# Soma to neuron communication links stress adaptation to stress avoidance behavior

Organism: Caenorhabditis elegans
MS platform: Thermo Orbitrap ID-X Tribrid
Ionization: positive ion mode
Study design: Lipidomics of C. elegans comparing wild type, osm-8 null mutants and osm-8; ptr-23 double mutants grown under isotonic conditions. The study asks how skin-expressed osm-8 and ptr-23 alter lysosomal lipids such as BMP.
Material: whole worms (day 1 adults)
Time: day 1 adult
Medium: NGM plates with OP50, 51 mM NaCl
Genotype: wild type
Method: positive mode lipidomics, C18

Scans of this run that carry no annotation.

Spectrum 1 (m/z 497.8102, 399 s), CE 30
productMz <- c(61.595, 65.609, 76.846, 101.596, 239.630)
intensity <- c(766, 661, 699, 1000, 706)

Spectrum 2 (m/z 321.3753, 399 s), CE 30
productMz <- c(136.574, 159.538, 196.725, 252.515, 271.392)
intensity <- c(968, 756, 893, 1000, 847)

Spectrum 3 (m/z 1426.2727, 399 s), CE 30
productMz <- c(163.061, 242.130, 283.660, 503.371)
intensity <- c(897, 920, 931, 1000)

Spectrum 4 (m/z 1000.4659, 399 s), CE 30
productMz <- c(124.845, 282.016)
intensity <- c(1000, 890)

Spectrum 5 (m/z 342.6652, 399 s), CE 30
productMz <- c(93.124, 106.869, 145.067, 308.920)
intensity <- c(844, 928, 1000, 791)

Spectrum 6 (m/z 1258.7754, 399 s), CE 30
productMz <- c(184.074, 244.929, 335.310, 341.178, 524.315, 525.319, 696.885, 864.500, 865.487, 1142.841, 1166.710, 1167.710)
intensity <- c(192, 103, 105, 260, 1000, 366, 97, 195, 146, 111, 287, 157)

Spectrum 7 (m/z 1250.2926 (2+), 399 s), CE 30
productMz <- c(184.073, 185.077, 198.089, 487.223, 524.314, 525.315, 643.471, 665.454, 666.458, 789.446, 790.450, 826.538, 827.540, 848.517, 849.520, 1099.179, 1099.672, 1150.727, 1151.740, 1250.280)
intensity <- c(1000, 30, 27, 12, 203, 29, 22, 371, 110, 154, 50, 108, 34, 210, 72, 15, 15, 18, 11, 11)

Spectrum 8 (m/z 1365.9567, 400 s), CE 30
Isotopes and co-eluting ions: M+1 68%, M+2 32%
productMz <- c(168.144, 170.123, 184.073, 185.076, 186.077, 797.837, 826.562, 827.552)
intensity <- c(20, 23, 1000, 144, 32, 22, 24, 28)

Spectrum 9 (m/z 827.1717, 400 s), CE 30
productMz <- c(125.000, 184.073, 185.077)
intensity <- c(24, 1000, 44)

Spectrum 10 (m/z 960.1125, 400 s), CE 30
productMz <- c(121.942, 166.159, 184.074, 738.600, 942.132)
intensity <- c(295, 356, 1000, 303, 381)

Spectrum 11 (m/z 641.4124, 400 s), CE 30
productMz <- c(67.753, 128.710, 220.256, 265.490, 489.226)
intensity <- c(934, 1000, 781, 859, 817)

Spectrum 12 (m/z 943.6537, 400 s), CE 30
productMz <- c(184.073, 185.077, 301.013, 302.011, 524.313, 525.317, 568.062, 827.545)
intensity <- c(1000, 148, 86, 108, 124, 85, 38, 59)

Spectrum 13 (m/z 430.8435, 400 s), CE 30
productMz <- c(59.010, 59.710, 75.573, 152.598, 192.644, 330.920, 359.485)
intensity <- c(919, 832, 864, 866, 838, 879, 1000)

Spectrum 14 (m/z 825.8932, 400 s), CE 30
productMz <- c(125.000, 184.073)
intensity <- c(17, 1000)

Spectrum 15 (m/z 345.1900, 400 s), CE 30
productMz <- c(53.414, 56.462, 89.464, 159.352, 182.586, 226.363, 319.037)
intensity <- c(948, 1000, 954, 846, 958, 863, 838)

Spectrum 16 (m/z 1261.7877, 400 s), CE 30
productMz <- c(139.960, 146.982, 184.072, 665.456, 666.455, 667.463, 789.448, 790.450, 848.525, 849.526)
intensity <- c(52, 376, 93, 1000, 387, 75, 330, 147, 186, 124)

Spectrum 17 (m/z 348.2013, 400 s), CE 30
productMz <- c(97.064, 104.121, 277.032, 313.129)
intensity <- c(1000, 747, 945, 851)

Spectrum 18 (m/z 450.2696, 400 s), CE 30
productMz <- c(66.018, 147.812, 164.061, 399.786)
intensity <- c(1000, 816, 891, 837)

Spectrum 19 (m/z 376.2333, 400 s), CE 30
productMz <- c(52.352, 60.546, 66.974, 89.834, 97.065, 165.529)
intensity <- c(737, 710, 735, 759, 1000, 692)

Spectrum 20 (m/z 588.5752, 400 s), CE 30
productMz <- c(160.154, 179.040, 315.659, 481.119)
intensity <- c(873, 1000, 857, 841)

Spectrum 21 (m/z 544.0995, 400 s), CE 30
productMz <- c(81.161, 85.773, 351.084, 444.959)
intensity <- c(816, 880, 829, 1000)

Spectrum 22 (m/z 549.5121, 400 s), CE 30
productMz <- c(115.582, 152.951, 243.078, 251.187, 349.550)
intensity <- c(913, 931, 806, 1000, 807)

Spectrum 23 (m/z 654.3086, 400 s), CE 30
productMz <- c(90.120, 105.233, 113.639, 119.690, 148.611, 174.858, 200.764, 241.363)
intensity <- c(857, 1000, 890, 833, 958, 786, 825, 832)

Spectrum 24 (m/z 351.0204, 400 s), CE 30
productMz <- c(64.978, 91.019, 190.067, 204.778)
intensity <- c(872, 878, 826, 1000)

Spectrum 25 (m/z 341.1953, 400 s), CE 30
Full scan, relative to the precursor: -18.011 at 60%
productMz <- c(70.407, 74.154, 86.748, 112.332, 125.059, 178.577)
intensity <- c(870, 948, 903, 984, 900, 1000)

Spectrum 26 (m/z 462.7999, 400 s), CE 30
productMz <- c(54.014, 81.466, 84.853, 90.876, 97.307, 117.607, 349.063)
intensity <- c(928, 893, 828, 986, 836, 850, 1000)

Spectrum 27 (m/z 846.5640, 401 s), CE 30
productMz <- c(164.973, 184.073, 218.939, 341.178, 524.314, 525.318, 641.494, 663.500, 846.564)
intensity <- c(35, 1000, 27, 73, 179, 101, 35, 46, 36)

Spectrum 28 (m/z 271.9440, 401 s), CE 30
productMz <- c(63.017, 91.055, 102.050, 111.044, 127.889, 138.924, 167.107, 176.786)
intensity <- c(589, 604, 672, 969, 628, 605, 1000, 560)

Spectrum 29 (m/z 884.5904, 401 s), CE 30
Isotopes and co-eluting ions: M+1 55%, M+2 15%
productMz <- c(125.000, 184.073, 185.076, 826.539)
intensity <- c(16, 1000, 11, 39)

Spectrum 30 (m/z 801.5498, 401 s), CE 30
productMz <- c(86.096, 125.000, 184.073, 185.076, 219.174)
intensity <- c(31, 20, 1000, 12, 174)

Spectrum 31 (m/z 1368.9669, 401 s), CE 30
productMz <- c(184.073, 185.077, 186.079, 248.118, 273.992, 371.715, 533.050, 717.520, 1231.450)
intensity <- c(1000, 152, 47, 37, 44, 39, 41, 44, 48)

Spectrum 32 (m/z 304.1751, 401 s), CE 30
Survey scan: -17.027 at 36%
productMz <- c(55.052, 74.034, 79.085, 80.991, 87.934, 92.049, 96.996, 98.047, 117.901, 127.073, 135.951, 161.959, 168.865, 170.187, 172.957, 176.948, 178.178, 190.045, 210.840, 216.093, 235.767, 257.865, 269.876, 271.156)
intensity <- c(800, 705, 780, 743, 845, 856, 660, 792, 681, 820, 665, 1000, 771, 870, 730, 799, 753, 723, 792, 673, 771, 729, 773, 709)

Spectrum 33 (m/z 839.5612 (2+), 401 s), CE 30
productMz <- c(173.220, 184.073, 185.077, 208.531, 226.805, 278.450, 278.490, 397.513, 525.310, 667.461, 738.316, 923.583, 992.403)
intensity <- c(15, 1000, 104, 15, 14, 19, 16, 15, 14, 23, 17, 15, 16)

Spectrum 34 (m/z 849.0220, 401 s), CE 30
productMz <- c(91.054, 93.070, 95.085, 105.070, 107.085, 109.101, 117.069, 119.086, 121.101, 131.085, 133.101, 145.101, 146.982, 147.985, 184.073, 201.163, 359.258, 487.221, 488.227, 524.312, 643.474, 644.472, 665.454, 666.457, 789.445, 790.450)
intensity <- c(29, 26, 18, 15, 15, 10, 20, 27, 14, 27, 18, 13, 593, 10, 67, 10, 35, 59, 17, 13, 49, 22, 1000, 484, 157, 90)

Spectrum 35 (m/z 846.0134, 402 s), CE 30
productMz <- c(104.107, 125.000, 184.073, 215.792, 340.701, 389.817, 524.316, 525.324, 662.482, 663.495)
intensity <- c(23, 45, 1000, 27, 29, 26, 177, 31, 39, 55)

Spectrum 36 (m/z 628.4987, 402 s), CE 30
productMz <- c(89.060, 133.086, 311.247, 363.266, 570.154)
intensity <- c(932, 1000, 768, 993, 927)

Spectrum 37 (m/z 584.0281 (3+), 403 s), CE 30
productMz <- c(170.889, 224.733, 847.815, 1248.213)
intensity <- c(856, 849, 1000, 907)

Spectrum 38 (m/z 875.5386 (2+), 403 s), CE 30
productMz <- c(166.159, 184.074, 249.107, 281.052, 298.202, 423.842, 467.314, 508.345, 647.467, 676.641, 857.548, 858.049, 858.553, 896.135, 1548.947, 1549.934)
intensity <- c(358, 229, 89, 136, 123, 100, 123, 105, 127, 107, 880, 1000, 445, 121, 257, 216)

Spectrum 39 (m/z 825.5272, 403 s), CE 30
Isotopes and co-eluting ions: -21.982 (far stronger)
productMz <- c(125.000, 184.073, 642.458)
intensity <- c(23, 1000, 12)

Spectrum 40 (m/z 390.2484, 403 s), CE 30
productMz <- c(88.112, 103.096, 149.023, 167.034, 171.015)
intensity <- c(147, 133, 1000, 113, 108)
